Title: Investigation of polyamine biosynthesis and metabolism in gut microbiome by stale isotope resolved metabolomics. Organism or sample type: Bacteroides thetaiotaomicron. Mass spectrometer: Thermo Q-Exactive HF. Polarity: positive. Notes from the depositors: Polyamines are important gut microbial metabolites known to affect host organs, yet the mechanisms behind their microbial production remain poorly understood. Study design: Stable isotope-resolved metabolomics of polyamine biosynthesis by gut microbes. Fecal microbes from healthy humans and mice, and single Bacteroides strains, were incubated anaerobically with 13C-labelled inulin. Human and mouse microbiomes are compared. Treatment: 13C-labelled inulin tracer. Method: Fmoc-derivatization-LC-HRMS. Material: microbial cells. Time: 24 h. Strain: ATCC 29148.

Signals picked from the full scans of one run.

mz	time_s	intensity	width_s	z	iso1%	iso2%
107.050	5	9.1e5	4	-	-	-
121.065	8	3.1e6	4	-	-	-
107.050	8	1.1e6	7	-	-	-
99.081	8	7.6e5	14	-	-	-
149.023	11	4.1e6	3	-	-	-
121.065	11	3.2e6	3	-	-	-
115.112	12	9.5e5	4	-	-	-
92.063	13	9.3e5	8	-	-	-
107.050	16	9.2e5	4	-	-	-
149.023	17	3.9e6	7	-	-	-
121.065	17	3.1e6	7	-	-	-
109.102	18	9.4e5	18	-	-	-
114.055	18	9.3e5	41	-	-	-
115.112	20	9.7e5	3	-	-	-
129.128	20	7.5e5	10	-	-	-
81.070	21	1.0e6	22	-	-	-
149.023	22	3.9e6	10	-	-	-
107.050	22	9.2e5	2	-	-	-
121.065	23	2.9e6	5	-	-	-
92.063	23	8.9e5	8	-	-	-
99.081	25	7.7e5	8	-	-	-
107.050	27	9.8e5	7	-	-	-
115.112	28	8.1e5	4	-	-	-
119.086	29	8.6e5	8	-	-	-
101.097	29	8.3e5	33	-	-	-
115.112	30	1.0e6	6	-	-	-
109.102	30	8.7e5	13	-	-	-
99.081	30	7.5e5	4	-	-	-
100.112	33	2.8e6	2	-	-	-
131.974	33	6.1e6	2	-	-	-
89.940	33	2.5e6	2	-	-	-
200.972	33	2.5e6	3	-	-	-
100.040	33	2.4e6	4	-	-	-
86.061	33	1.5e6	13	-	-	-
107.518	33	1.1e6	2	-	-	-
98.061	33	1.0e6	19	-	-	-
303.884	33	9.8e5	2	-	-	-
121.065	34	3.6e6	17	-	-	-
176.972	34	2.9e6	3	-	-	-
186.956	34	2.5e6	4	-	-	-
114.972	34	1.5e6	3	-	-	-
246.936	34	1.1e6	3	-	-	-
197.060	34	1.1e6	48	-	-	-
251.915	34	8.5e5	4	-	-	-
223.920	34	8.1e5	4	-	-	-
84.960	34	2.2e6	5	-	-	-
199.988	34	1.4e6	4	-	-	-
97.008	36	1.9e6	4	-	-	-
82.538	38	1.5e6	7	-	-	-
78.998	39	1.9e6	13	-	-	-
149.953	39	1.3e6	14	-	-	-
100.040	39	8.3e5	9	-	-	-
125.986	39	3.6e6	14	-	-	-
84.960	39	2.6e6	10	-	-	-
198.001	39	1.8e6	13	-	-	-
190.979	39	8.4e5	13	-	-	-
199.030	39	8.3e5	13	-	-	-
171.035	39	7.3e5	13	-	-	-
97.008	40	2.0e6	3	-	-	-
90.526	42	4.6e6	9	-	-	-
148.019	42	4.0e6	13	-	-	-
141.959	42	3.5e6	6	-	-	-
99.532	42	3.2e6	13	-	-	-
130.159	42	1.7e6	17	-	-	-
82.538	42	1.7e6	2	-	-	-
143.997	42	1.2e6	14	-	-	-
139.982	42	1.1e6	14	-	-	-
207.985	42	1.0e6	13	-	-	-
222.961	42	1.0e6	13	-	-	-
167.013	42	8.7e5	13	-	-	-
79.019	42	7.6e5	13	-	-	-
151.950	42	7.4e5	14	-	-	-
176.014	42	2.5e6	13	-	-	-
97.008	42	2.1e6	10	-	-	-
106.992	43	1.1e6	14	-	-	-
101.079	45	2.1e6	6	-	-	-
118.087	45	2.2e6	17	-	-	-
140.068	47	2.0e6	7	-	-	-
86.061	47	7.7e5	5	-	-	-
156.042	48	7.4e5	5	-	-	-
224.956	48	1.0e6	4	-	-	-
122.058	49	3.2e6	4	-	-	-
196.961	49	2.7e6	5	-	-	-
157.170	49	1.1e6	9	1	11	-
288.922	49	1.5e6	8	1	5	-
220.935	49	9.6e5	7	-	-	-
168.966	49	9.5e5	6	-	-	-
304.894	49	8.5e5	5	-	-	-
136.048	52	2.2e6	2	-	-	-
185.115	52	1.1e6	33	-	-	-
301.141	53	1.3e6	21	1	18	-
975.318	53	8.4e5	7	2	126	-
771.352	54	2.8e6	6	2	128	-
805.346	54	2.5e6	7	1	12	-
744.844	54	2.3e6	6	1	24	-
839.340	54	2.1e6	7	2	132	-
669.371	54	1.9e6	6	-	-	-
110.058	54	1.9e6	13	-	-	-
941.323	54	1.4e6	7	-	-	-
217.047	54	1.1e6	17	-	-	-
231.085	54	1.0e6	10	-	-	-
635.377	54	1.0e6	6	-	-	-
813.333	54	8.6e5	4	2	51	-
779.339	54	8.1e5	4	2	54	-
262.084	54	8.1e5	11	-	-	-
974.813	55	6.9e6	7	1	15	4
872.831	55	6.3e6	7	1	14	-
122.058	55	5.6e6	18	-	-	-
940.819	55	4.0e6	6	1	17	-
446.888	55	3.5e6	7	1	9	10
378.900	55	2.9e6	7	1	7	-
737.358	55	2.8e6	6	2	47	-
514.875	55	2.0e6	6	-	-	-
778.838	55	1.9e6	7	1	23	-
710.850	55	1.9e6	6	1	16	-
703.364	55	1.9e6	6	-	-	-
582.862	55	1.9e6	7	-	-	-
812.831	55	1.8e6	7	1	25	-
600.882	55	1.7e6	7	-	-	-
676.857	55	1.7e6	5	1	20	-
880.819	55	1.6e6	6	1	19	-
907.329	55	1.6e6	7	2	106	-
786.824	55	1.4e6	5	1	18	-
139.050	55	1.3e6	3	-	-	-
304.875	55	1.2e6	3	-	-	-
310.913	55	1.1e6	8	-	-	-
854.812	55	1.0e6	6	-	-	-
78.094	55	9.3e5	7	-	-	-
85.648	55	8.3e5	7	-	-	-
136.048	55	5.3e6	8	1	6	-
105.111	55	4.5e6	6	1	6	-
228.146	55	1.8e6	7	1	8	-
873.333	55	1.8e6	6	1	13	-
718.837	55	1.7e6	6	1	12	-
650.850	55	1.7e6	6	-	-	-
214.130	55	1.4e6	8	1	12	-
174.938	55	9.8e5	8	-	-	-
158.044	55	9.6e5	7	-	-	-
948.806	55	9.4e5	5	1	18	-
152.022	55	8.8e5	7	-	-	-
146.118	56	2.6e6	7	-	-	-
846.825	56	1.9e6	5	1	21	-
109.124	56	1.7e6	7	-	-	-
370.160	56	1.0e6	5	-	-	-
126.055	56	7.7e5	3	-	-	-
132.113	56	7.4e5	7	-	-	-
257.101	57	3.9e6	7	1	15	-
130.098	57	2.2e6	7	-	-	-
146.092	57	1.5e6	8	-	-	-
123.092	57	9.1e5	7	-	-	-
114.066	58	7.7e6	9	-	-	-
703.381	58	1.8e6	2	-	-	-
141.066	58	8.5e5	17	-	-	-
635.910	58	5.3e6	3	1	11	-
703.898	58	5.2e6	3	1	14	-
771.885	58	4.5e6	3	-	-	-
290.086	58	3.3e6	6	1	26	11
839.874	58	3.1e6	3	-	-	-
110.060	58	2.9e6	11	-	-	-
139.050	58	2.5e6	7	1	9	-
202.180	58	2.5e6	7	1	14	-
907.863	58	1.6e6	3	-	-	-
102.128	58	1.5e6	6	-	-	-
124.039	58	9.6e5	2	-	-	-
975.849	58	9.2e5	2	-	-	-
363.960	59	6.0e6	5	1	8	-
567.923	59	6.0e6	3	1	9	-
181.010	59	7.7e5	5	-	-	-
456.171	59	7.6e5	8	-	-	-
235.119	59	4.5e6	9	1	15	-
636.944	59	3.2e6	4	1	18	-
704.932	59	2.6e6	4	-	-	-
772.920	59	2.0e6	4	-	-	-
311.947	59	1.9e6	4	-	-	-
840.908	59	1.6e6	3	-	-	-
237.135	59	1.4e6	12	-	-	-
908.897	59	8.9e5	3	-	-	-
265.983	59	7.9e5	4	-	-	-
174.039	59	7.6e5	8	-	-	-
500.969	60	6.7e6	4	1	12	-
568.957	60	5.4e6	4	1	14	-
705.965	60	2.2e6	4	-	-	-
227.986	60	1.8e6	5	-	-	-
156.999	60	1.5e6	5	-	-	-
208.069	60	1.5e6	7	-	-	-
773.954	60	1.3e6	4	-	-	-
346.025	60	1.2e6	4	-	-	-
841.943	60	1.0e6	4	-	-	-
432.982	61	6.6e6	5	1	11	-
637.978	61	4.1e6	4	1	15	-
158.064	61	2.7e6	8	-	-	-
161.018	61	1.7e6	10	-	-	-
126.055	61	1.5e6	24	-	-	-
166.073	61	1.1e6	7	-	-	-
159.028	61	5.3e6	10	-	-	-
569.991	61	5.2e6	4	1	15	-
210.050	61	3.9e6	8	1	11	-
707.000	61	3.4e6	5	1	22	-
174.014	61	2.3e6	6	-	-	-
273.121	61	1.7e6	14	-	-	-
